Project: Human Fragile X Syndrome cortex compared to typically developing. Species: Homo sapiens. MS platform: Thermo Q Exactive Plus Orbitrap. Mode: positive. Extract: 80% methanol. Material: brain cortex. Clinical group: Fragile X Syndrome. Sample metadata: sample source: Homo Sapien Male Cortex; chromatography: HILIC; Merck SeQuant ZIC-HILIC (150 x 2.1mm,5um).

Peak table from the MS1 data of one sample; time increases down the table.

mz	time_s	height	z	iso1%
595.585	124	1.3e5	-	-
366.202	124	1.2e5	-	-
196.060	124	1.2e5	-	-
209.117	124	1.1e5	-	-
185.165	124	1.0e5	-	-
331.132	124	1.0e5	-	-
207.101	124	1.0e5	-	-
271.165	124	8.9e4	-	-
330.137	124	8.5e4	-	-
181.086	124	8.5e4	-	-
103.055	124	8.2e4	-	-
388.153	125	4.8e5	-	-
332.218	125	4.4e5	-	-
341.180	125	4.1e5	-	-
243.134	125	4.0e5	-	-
288.191	125	3.9e5	-	-
257.149	125	3.5e5	-	-
328.223	125	3.2e5	-	-
434.195	125	2.7e5	-	-
326.207	125	2.5e5	-	-
364.186	125	2.4e5	-	-
176.074	125	2.3e5	-	-
359.229	125	2.3e5	-	-
429.270	125	2.0e5	-	-
318.202	125	1.6e5	-	-
213.160	125	1.6e5	-	-
456.281	125	1.5e5	-	-
385.206	125	1.5e5	-	-
332.181	125	1.5e5	-	-
228.123	125	1.4e5	-	-
192.159	125	1.4e5	-	-
415.255	125	1.4e5	-	-
504.265	125	1.3e5	-	-
352.186	125	1.3e5	-	-
180.102	125	1.3e5	-	-
258.043	125	1.2e5	-	-
205.064	125	1.2e5	-	-
513.302	125	1.1e5	-	-
213.123	125	1.1e5	-	-
329.150	125	1.0e5	-	-
